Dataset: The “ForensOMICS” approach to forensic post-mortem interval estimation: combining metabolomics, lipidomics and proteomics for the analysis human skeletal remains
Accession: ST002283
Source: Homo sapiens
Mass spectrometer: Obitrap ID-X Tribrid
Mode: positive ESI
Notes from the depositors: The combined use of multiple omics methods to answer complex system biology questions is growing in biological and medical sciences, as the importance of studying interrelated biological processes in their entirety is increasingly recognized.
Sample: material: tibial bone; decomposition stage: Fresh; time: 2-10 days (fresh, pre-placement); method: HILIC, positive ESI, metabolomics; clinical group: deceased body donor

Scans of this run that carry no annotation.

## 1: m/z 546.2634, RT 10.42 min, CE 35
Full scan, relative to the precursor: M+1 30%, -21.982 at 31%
[
[546.263,100]
[447.196,18]
[387.901,4]
[361.183,7]
[339.778,3]
[337.826,4]
[249.087,3]
[204.924,3]
[179.036,3]
[176.101,3]
[87.006,3]
]

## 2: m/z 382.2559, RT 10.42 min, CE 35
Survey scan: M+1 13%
[
[382.256,100]
[338.082,13]
[279.936,10]
[125.969,12]
[121.010,11]
[117.006,10]
[92.067,12]
[83.076,10]
[79.050,12]
[70.065,30]
[68.099,11]
]

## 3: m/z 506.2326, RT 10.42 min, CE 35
[
[506.232,100]
[476.225,9]
[432.219,8]
[349.765,7]
[326.671,8]
[297.290,8]
[286.209,7]
[200.816,8]
[189.010,7]
[166.872,7]
[106.856,7]
[89.059,17]
[85.101,7]
[70.983,7]
]

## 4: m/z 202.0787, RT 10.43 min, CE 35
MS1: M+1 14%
[
[202.077,100]
[153.848,3]
[133.136,3]
[130.053,3]
[75.904,3]
]

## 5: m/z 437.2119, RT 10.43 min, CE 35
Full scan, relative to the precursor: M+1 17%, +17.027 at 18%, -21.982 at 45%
[
[437.211,100]
[380.087,8]
[302.176,7]
[142.112,8]
[123.074,9]
[86.983,7]
]

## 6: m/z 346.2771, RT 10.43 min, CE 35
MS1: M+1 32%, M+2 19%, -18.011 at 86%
[
[304.229,83]
[297.927,30]
[215.926,24]
[198.829,26]
[117.072,37]
[108.970,24]
[93.036,69]
[75.026,100]
[61.004,23]
]

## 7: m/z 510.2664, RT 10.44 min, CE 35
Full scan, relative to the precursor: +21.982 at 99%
[
[510.268,96]
[495.103,60]
[380.910,75]
[380.747,57]
[347.696,68]
[221.828,55]
[145.985,55]
[70.065,100]
]

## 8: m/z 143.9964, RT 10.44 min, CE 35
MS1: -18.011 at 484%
[
[127.508,81]
[114.888,80]
[109.812,72]
[106.465,88]
[105.065,74]
[100.992,84]
[100.338,96]
[82.811,80]
[77.548,83]
[74.322,100]
[72.146,81]
[64.756,85]
[60.498,72]
[59.313,81]
[57.833,81]
[51.200,77]
]

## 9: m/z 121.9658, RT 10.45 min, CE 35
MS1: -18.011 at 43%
[
[111.897,54]
[94.065,100]
[93.057,70]
[80.049,65]
[64.096,54]
]

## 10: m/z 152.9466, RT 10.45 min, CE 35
[
[137.838,84]
[132.017,74]
[110.580,85]
[105.282,79]
[87.902,81]
[82.230,85]
[77.798,76]
[76.754,100]
[75.861,80]
[61.860,97]
[61.828,81]
[56.867,85]
[51.298,81]
]

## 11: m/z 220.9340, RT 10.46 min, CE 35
[
[173.465,35]
[173.457,35]
[172.461,18]
[110.282,19]
[90.976,100]
[77.767,16]
[75.595,15]
[73.311,19]
[72.822,16]
[72.778,18]
[60.316,15]
[58.828,16]
[58.802,17]
[56.556,15]
]

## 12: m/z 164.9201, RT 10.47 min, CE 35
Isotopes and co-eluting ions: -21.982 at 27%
[
[164.920,87]
[87.455,80]
[76.702,81]
[76.044,83]
[67.674,100]
[51.226,94]
]

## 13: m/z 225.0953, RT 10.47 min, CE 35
[
[225.095,100]
[219.838,13]
[110.014,15]
[69.996,11]
]

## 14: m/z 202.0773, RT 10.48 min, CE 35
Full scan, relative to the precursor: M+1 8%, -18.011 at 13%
[
[202.077,100]
[193.031,4]
[123.033,3]
[122.153,4]
[79.063,3]
[61.942,3]
[60.003,3]
]

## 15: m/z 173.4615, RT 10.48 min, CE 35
[
[173.465,56]
[173.458,96]
[160.974,56]
[147.375,51]
[147.368,81]
[147.358,100]
[147.348,72]
[147.296,47]
[108.828,47]
[105.830,48]
[83.716,42]
[63.707,51]
[60.948,51]
[58.241,46]
[57.615,46]
[55.807,53]
[55.800,46]
[51.589,45]
[51.059,49]
]

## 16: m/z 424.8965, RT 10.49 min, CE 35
[
[288.921,41]
[273.036,33]
[220.933,42]
[132.017,33]
[115.137,34]
[90.976,100]
]

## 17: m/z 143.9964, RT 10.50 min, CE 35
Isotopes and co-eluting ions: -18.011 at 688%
[
[98.096,100]
[81.918,81]
[70.739,65]
[63.439,70]
[53.685,74]
]

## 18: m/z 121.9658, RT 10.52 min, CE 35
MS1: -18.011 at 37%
[
[105.590,100]
[99.281,82]
[65.910,82]
[56.871,91]
[56.801,87]
[53.051,89]
]

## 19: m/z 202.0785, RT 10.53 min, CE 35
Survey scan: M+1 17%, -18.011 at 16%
[
[202.077,100]
[173.465,6]
[173.457,6]
[171.563,3]
[146.388,3]
[137.065,3]
[129.764,3]
[79.979,3]
[77.280,3]
[75.346,3]
]

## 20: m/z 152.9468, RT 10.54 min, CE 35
[
[87.036,84]
[83.912,100]
[63.026,80]
[61.077,81]
]

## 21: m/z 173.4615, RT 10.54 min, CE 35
[
[122.861,91]
[119.851,96]
[107.911,86]
[68.024,87]
[63.971,100]
[60.941,86]
]

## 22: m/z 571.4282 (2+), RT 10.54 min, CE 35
[
[753.658,16]
[468.430,13]
[349.705,15]
[299.265,14]
[280.830,12]
[245.832,13]
[230.624,11]
[213.987,12]
[192.677,14]
[173.467,33]
[173.457,100]
[140.283,10]
[133.085,34]
[127.008,9]
[115.699,9]
[107.446,8]
]

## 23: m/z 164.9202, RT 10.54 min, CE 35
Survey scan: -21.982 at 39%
[
[164.920,83]
[109.832,85]
[86.458,92]
[85.446,80]
[71.109,100]
[62.655,86]
[58.999,87]
[57.862,93]
[55.635,83]
]

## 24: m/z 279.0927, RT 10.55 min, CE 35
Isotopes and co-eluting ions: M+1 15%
[
[264.169,95]
[256.775,89]
[106.936,100]
[95.061,99]
]

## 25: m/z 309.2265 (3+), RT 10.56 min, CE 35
[
[801.922,17]
[692.624,18]
[658.238,19]
[503.372,16]
[393.368,16]
[318.623,17]
[306.809,17]
[297.866,19]
[173.459,100]
[160.132,20]
[154.028,13]
[147.792,14]
[140.968,14]
[139.270,12]
[132.449,13]
[130.244,15]
[123.890,12]
[122.777,12]
[113.920,9]
[108.686,9]
[106.040,8]
]

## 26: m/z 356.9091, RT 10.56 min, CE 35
[
[296.293,36]
[275.226,25]
[220.934,69]
[90.976,100]
[70.065,48]
[64.954,24]
]

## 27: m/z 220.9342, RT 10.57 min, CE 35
[
[217.802,19]
[173.459,33]
[94.485,16]
[90.976,100]
[57.802,20]
[54.249,21]
]

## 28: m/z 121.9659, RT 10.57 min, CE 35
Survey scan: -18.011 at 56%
[
[117.822,74]
[106.351,76]
[98.259,82]
[74.702,85]
[68.300,81]
[62.717,75]
[60.790,100]
[50.294,66]
]

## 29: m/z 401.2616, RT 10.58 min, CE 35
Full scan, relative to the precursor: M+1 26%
[
[212.772,65]
[158.046,60]
[147.164,54]
[144.052,60]
[133.086,56]
[125.834,48]
[105.927,50]
[89.059,100]
[82.880,48]
]

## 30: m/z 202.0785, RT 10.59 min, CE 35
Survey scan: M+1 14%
[
[202.077,100]
[158.040,3]
[149.812,3]
[58.065,5]
]

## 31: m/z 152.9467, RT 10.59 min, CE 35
[
[108.044,100]
[103.881,57]
[70.055,58]
[63.076,52]
]

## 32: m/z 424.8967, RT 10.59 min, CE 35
[
[288.922,71]
[239.149,61]
[220.934,100]
[194.783,45]
[160.813,42]
[90.976,96]
[82.945,44]
[72.895,47]
]

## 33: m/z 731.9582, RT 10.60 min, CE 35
[
[285.598,34]
[240.309,33]
[234.057,34]
[181.376,35]
[173.458,75]
[133.086,51]
[91.134,33]
[89.060,100]
]

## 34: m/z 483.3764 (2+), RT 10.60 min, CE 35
[
[863.211,47]
[838.647,43]
[586.229,40]
[441.198,40]
[432.610,37]
[246.481,38]
[189.359,36]
[173.462,100]
[170.921,34]
[166.921,34]
[158.401,31]
[147.375,35]
[147.367,57]
[147.357,77]
[147.349,49]
[147.339,31]
[146.021,41]
[133.085,54]
[125.323,29]
[124.248,28]
[118.812,31]
[105.361,27]
[104.464,26]
[102.517,22]
[101.724,24]
[99.294,23]
[96.753,25]
]

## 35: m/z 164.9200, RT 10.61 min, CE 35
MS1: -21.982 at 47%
[
[147.231,79]
[130.257,77]
[124.674,88]
[115.631,100]
[111.254,90]
[95.232,82]
[74.791,79]
[61.169,78]
[57.109,79]
[54.282,84]
[54.096,79]
]

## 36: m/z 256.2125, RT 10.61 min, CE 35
[
[256.212,62]
[248.777,44]
[240.754,35]
[172.143,62]
[155.182,35]
[129.138,89]
[114.083,34]
[112.112,43]
[101.070,100]
[81.974,33]
[74.021,34]
]

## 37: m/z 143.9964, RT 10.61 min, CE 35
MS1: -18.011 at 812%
[
[107.381,82]
[104.286,85]
[101.807,86]
[93.035,88]
[67.635,100]
[57.114,90]
[51.595,85]
]

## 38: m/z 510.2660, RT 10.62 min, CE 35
[
[510.269,100]
[493.238,28]
[488.221,25]
[189.240,29]
[186.123,43]
[127.086,66]
[70.065,76]
]

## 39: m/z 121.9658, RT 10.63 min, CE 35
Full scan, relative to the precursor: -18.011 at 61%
[
[99.972,72]
[94.860,76]
[80.049,100]
]

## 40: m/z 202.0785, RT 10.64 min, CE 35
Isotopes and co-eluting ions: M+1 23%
[
[202.077,100]
[175.935,4]
[117.020,4]
[98.099,3]
[53.011,3]
]

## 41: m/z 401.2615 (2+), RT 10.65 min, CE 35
[
[647.595,22]
[563.883,25]
[484.718,24]
[253.806,23]
[247.760,21]
[231.461,25]
[216.134,24]
[208.173,21]
[173.457,100]
[162.166,19]
[157.435,19]
[151.087,18]
[148.262,21]
[147.124,20]
[133.459,17]
[133.085,39]
[129.874,17]
[129.059,15]
[127.162,16]
[122.942,17]
[114.476,15]
[108.719,17]
[106.859,14]
[106.631,16]
[94.365,12]
[89.178,11]
[89.059,33]
[88.187,13]
]

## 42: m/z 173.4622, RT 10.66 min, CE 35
[
[173.460,100]
[159.280,29]
[124.475,29]
[103.312,26]
[99.959,25]
[90.047,28]
[70.792,28]
[69.875,28]
[53.847,23]
[51.499,25]
[50.030,30]
]

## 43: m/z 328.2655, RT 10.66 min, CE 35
[
[286.345,25]
[283.173,37]
[243.805,24]
[117.073,33]
[98.984,100]
[93.036,41]
[89.059,41]
[75.026,33]
]

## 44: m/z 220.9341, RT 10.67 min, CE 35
[
[182.448,17]
[173.460,64]
[160.412,14]
[145.977,15]
[136.459,14]
[127.316,13]
[117.731,14]
[90.976,100]
[90.506,15]
[83.950,18]
[75.342,20]
[55.505,16]
[53.472,15]
[53.235,14]
]

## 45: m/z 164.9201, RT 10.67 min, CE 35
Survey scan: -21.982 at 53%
[
[154.864,100]
[149.985,95]
[102.979,95]
]

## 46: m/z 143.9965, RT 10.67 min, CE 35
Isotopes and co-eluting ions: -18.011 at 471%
[
[107.459,58]
[98.096,100]
[93.850,56]
[84.959,80]
[62.188,56]
[60.808,58]
[59.522,51]
]

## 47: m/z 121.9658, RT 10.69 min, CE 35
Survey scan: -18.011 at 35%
[
[94.065,75]
[93.057,100]
[72.915,92]
]

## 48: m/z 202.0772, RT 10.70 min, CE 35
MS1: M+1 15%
[
[202.077,100]
[185.708,3]
[173.944,3]
[173.465,8]
[173.456,7]
[150.103,3]
[108.712,3]
[98.562,3]
[76.276,4]
[68.147,3]
[63.686,3]
[60.515,3]
]

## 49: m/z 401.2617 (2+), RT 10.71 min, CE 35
[
[542.106,55]
[472.535,55]
[452.417,47]
[292.928,53]
[191.850,40]
[173.463,100]
[173.456,41]
[160.774,40]
[147.384,42]
[147.375,39]
[147.365,62]
[147.356,83]
[147.346,61]
[147.338,42]
[144.068,36]
[132.594,33]
[132.123,36]
[129.571,33]
[103.812,28]
[103.728,26]
[92.943,21]
[89.916,20]
[89.059,39]
[87.899,22]
[87.191,20]
[87.044,22]
]

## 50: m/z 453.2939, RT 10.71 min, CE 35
[
[453.293,100]
[268.177,21]
[136.938,14]
[121.048,16]
[110.955,16]
[97.126,13]
[82.965,16]
[73.953,13]
[70.065,16]
]

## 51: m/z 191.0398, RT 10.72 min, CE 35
[
[191.040,100]
[119.991,64]
[103.958,54]
[91.108,59]
[58.065,70]
[57.996,61]
]
